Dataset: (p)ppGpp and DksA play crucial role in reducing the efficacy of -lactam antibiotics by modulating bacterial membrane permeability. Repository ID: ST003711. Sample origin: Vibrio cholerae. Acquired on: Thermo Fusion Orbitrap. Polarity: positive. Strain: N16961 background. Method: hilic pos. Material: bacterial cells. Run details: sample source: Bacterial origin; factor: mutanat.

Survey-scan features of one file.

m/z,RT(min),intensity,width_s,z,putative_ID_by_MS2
888.994,7.38,8.7e4,10,-,
978.005,7.38,8.5e4,10,-,
684.488,7.38,7.8e4,10,-,
556.009,7.38,7.7e4,9,-,
966.025,7.38,7.0e4,7,-,
602.485,7.38,6.8e4,12,-,
597.512,7.38,6.8e4,9,-,
375.966,7.41,2.4e5,17,1,
575.977,7.41,2.3e5,12,-,
534.975,7.41,2.0e5,9,-,
785.480,7.41,1.6e5,12,-,
776.991,7.41,1.6e5,7,-,
657.979,7.41,1.5e5,7,-,
616.978,7.41,1.4e5,9,-,
390.994,7.41,1.4e5,19,-,
698.981,7.41,1.4e5,5,-,
269.054,7.41,6.6e4,16,-,
284.972,7.44,2.5e6,7,1,
366.975,7.44,1.5e6,7,1,
448.978,7.44,1.1e6,7,1,
530.981,7.44,6.7e5,9,1,
612.985,7.44,3.4e5,9,1,
694.988,7.44,2.7e5,7,-,
554.943,7.44,1.8e5,7,-,
546.956,7.44,1.8e5,5,-,
472.940,7.44,1.5e5,7,-,
636.946,7.44,1.5e5,7,-,
710.962,7.44,1.3e5,7,-,
587.957,7.44,1.3e5,5,-,
669.960,7.44,1.2e5,7,-,
628.959,7.44,1.2e5,7,-,
718.949,7.44,1.1e5,9,-,
858.994,7.44,9.6e4,7,-,
763.944,7.44,9.4e4,5,-,
800.952,7.44,8.9e4,7,-,
434.963,7.44,8.3e4,7,-,
722.943,7.44,8.1e4,5,-,
833.966,7.44,7.9e4,7,-,
882.955,7.44,7.7e4,7,-,
804.945,7.44,7.3e4,7,-,
505.954,7.44,6.9e4,9,-,
202.969,7.47,8.8e5,9,1,
308.934,7.47,3.5e5,7,-,
242.962,7.47,3.5e5,7,-,
316.921,7.47,2.5e5,7,-,
390.937,7.47,2.2e5,9,-,
210.957,7.47,1.5e5,7,-,
120.966,7.47,1.3e5,14,-,
300.946,7.47,8.1e4,9,-,
144.928,7.50,5.1e5,12,-,
234.918,7.50,2.7e5,7,-,
168.946,7.50,1.7e5,5,-,
274.910,7.50,1.6e5,5,-,
266.923,7.50,1.0e5,7,-,
318.900,7.50,8.8e4,5,-,
292.876,7.50,6.9e4,7,-,
250.892,7.53,1.0e5,9,-,
218.943,7.53,8.4e4,12,-,
78.956,7.53,7.6e4,18,-,
136.940,7.59,7.9e4,39,-,
160.901,7.77,1.8e5,60,-,
393.286,7.80,8.9e4,317,-,
102.091,8.50,6.5e4,16,1,C5H12NO+
147.113,8.53,2.5e5,11,1,
130.086,8.53,7.7e4,11,1,
175.119,8.59,1.9e5,14,1,Arginine; C6H14N4O2 [M+H]+
130.098,8.59,9.3e4,12,1,C5H12N3O+
176.875,9.57,1.5e5,798,-,
157.170,10.78,1.3e5,35,1,4-Amino-2;2;6;6-tetramethylpyridine; C9H20N2 [M+H]+
103.075,11.22,6.9e4,198,-,
160.901,13.30,6.5e4,209,-,
140.002,13.92,8.8e4,701,-,
200.023,16.67,6.7e4,511,-,
465.142,17.43,6.6e4,262,-,
462.147,17.94,1.2e6,285,-,
463.146,18.23,3.7e5,266,-,
139.112,18.23,1.0e5,294,1,Isophorone; C9H14O [M+H]+
304.248,18.32,9.1e4,340,-,C16H30O4 [M+NH4]+
419.316,18.35,1.1e5,738,-,C26H43O4+
445.120,18.35,1.0e5,285,1,
287.222,18.35,6.4e4,342,-,
464.143,18.41,2.5e5,282,-,
122.081,18.94,7.7e4,394,-,
163.133,19.27,6.9e4,701,-,
276.196,19.53,1.1e5,11,1,
526.431,19.59,1.6e5,9,1,
482.405,19.59,1.5e5,9,1,C25H56NO7+
570.458,19.59,1.4e5,9,1,C29H64NO9+
614.484,19.59,1.1e5,9,1,
468.390,19.59,9.0e4,9,1,
512.416,19.59,8.0e4,9,1,C26H58NO8+
343.296,19.59,7.7e4,9,1,C19H39N2O3+
556.442,19.59,7.5e4,7,1,
658.510,19.59,7.3e4,9,1,
540.447,19.59,7.2e4,11,1,C28H62NO8+
600.468,19.59,7.2e4,9,1,
279.159,19.62,3.5e5,11,1,
149.023,19.62,1.3e5,11,1,
438.379,19.62,1.1e5,9,1,
317.115,19.62,1.0e5,11,1,
